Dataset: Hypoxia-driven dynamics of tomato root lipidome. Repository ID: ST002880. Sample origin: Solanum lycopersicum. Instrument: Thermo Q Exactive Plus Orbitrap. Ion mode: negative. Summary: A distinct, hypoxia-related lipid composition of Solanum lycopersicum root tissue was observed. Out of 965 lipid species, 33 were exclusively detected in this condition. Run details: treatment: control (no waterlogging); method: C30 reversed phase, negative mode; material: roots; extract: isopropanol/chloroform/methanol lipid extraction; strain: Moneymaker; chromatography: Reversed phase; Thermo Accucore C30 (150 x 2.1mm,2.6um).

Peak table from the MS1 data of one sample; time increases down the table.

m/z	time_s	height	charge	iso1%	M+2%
148.9379	125	8.2e4	-	-	-
478.2843	125	7.4e4	-	-	-
158.9769	125	7.6e4	-	-	-
146.9374	126	8.1e4	-	-	-
117.9177	127	3.0e5	-	-	-
118.9314	127	7.2e4	-	-	-
144.9283	127	7.0e4	-	-	-
115.9151	127	6.4e4	-	-	-
115.8797	127	5.9e4	-	-	-
193.9306	127	7.2e4	-	-	-
115.9234	127	6.4e4	-	-	-
115.9149	129	6.8e4	-	-	-
438.2627	129	2.0e5	1	23	-
129.9351	129	8.1e4	-	-	-
100.9245	131	4.3e5	-	-	-
144.8661	132	7.4e4	-	-	-
572.2924	132	9.5e4	1	25	-
100.9245	134	4.4e5	-	-	-
117.9177	134	3.0e5	-	-	-
571.2890	134	2.9e5	-	-	-
115.8788	134	7.3e4	-	-	-
151.9878	134	6.9e4	-	-	-
112.9805	136	5.8e4	-	-	-
115.9150	137	6.7e4	-	-	-
117.9177	138	2.9e5	-	-	-
114.9327	138	3.0e5	-	-	-
144.9166	138	7.3e4	-	-	-
144.9280	139	7.8e4	-	-	-
146.9374	141	7.9e4	-	-	-
115.9236	141	7.9e4	-	-	-
112.9882	141	6.4e4	-	-	-
433.2361	141	6.3e4	-	-	-
113.0229	142	8.3e4	-	-	-
144.9787	142	6.8e4	-	-	-
115.9153	142	6.4e4	-	-	-
381.2317	142	6.0e4	-	-	-
144.9167	142	6.6e4	-	-	-
133.9223	143	3.8e5	-	-	-
146.9374	144	9.5e4	-	-	-
264.1606	144	7.7e4	-	-	-
115.9604	147	5.9e4	-	-	-
115.9592	147	6.9e4	-	-	-
339.2000	148	2.6e5	-	-	-
319.2313	148	1.7e5	-	-	-
113.0231	148	9.4e4	-	-	-
144.9785	148	7.2e4	-	-	-
144.9281	148	6.8e4	-	-	-
483.2729	148	1.3e5	-	-	-
144.9162	148	6.8e4	-	-	-
112.9805	148	6.2e4	-	-	-
340.2034	150	6.1e4	-	-	-
159.9746	151	2.7e5	-	-	-
337.2057	151	1.1e5	1	17	-
144.9173	151	7.1e4	-	-	-
133.9223	152	3.2e5	-	-	-
190.9204	152	2.9e5	1	20	-
144.9279	152	6.7e4	-	-	-
115.9232	153	6.6e4	-	-	-
100.9245	153	4.0e5	-	-	-
117.9177	153	3.0e5	-	-	-
146.9374	153	8.9e4	-	-	-
178.9769	153	8.0e4	-	-	-
115.8787	154	6.9e4	-	-	-
115.9152	154	6.3e4	-	-	-
133.9223	156	3.5e5	-	-	-
146.9374	156	7.6e4	-	-	-
171.9460	156	1.4e5	-	-	-
299.0956	156	1.1e5	-	-	-
344.0933	157	3.1e5	1	21	-
144.8654	157	6.9e4	-	-	-
117.9177	157	2.9e5	-	-	-
328.0985	157	1.2e5	1	19	-
585.3048	157	1.1e5	1	31	-
115.9152	157	6.7e4	-	-	-
100.9245	158	4.0e5	-	-	-
114.9327	158	2.9e5	-	-	-
115.9236	158	7.4e4	-	-	-
191.9188	158	8.7e4	-	-	-
193.9306	158	7.7e4	-	-	-
241.9134	159	2.0e5	-	-	-
129.9351	159	1.1e5	-	-	-
171.9308	160	8.0e4	-	-	-
146.9374	161	7.4e4	-	-	-
332.8265	161	6.4e4	-	-	-
147.9259	161	5.7e4	-	-	-
174.9254	162	1.9e5	1	15	-
115.9603	162	6.2e4	-	-	-
144.9796	162	5.8e4	-	-	-
117.9177	165	3.0e5	-	-	-
101.9400	166	2.7e5	-	-	-
187.9259	168	1.4e5	-	-	-
115.9149	168	6.7e4	-	-	-
144.9160	169	7.7e4	-	-	-
112.9800	169	7.1e4	-	-	-
148.9177	170	1.4e5	-	-	-
381.2317	170	7.4e4	-	-	-
144.9167	171	7.7e4	-	-	-
144.9176	171	7.4e4	-	-	-
100.9245	171	4.3e5	-	-	-
144.8671	171	6.3e4	-	-	-
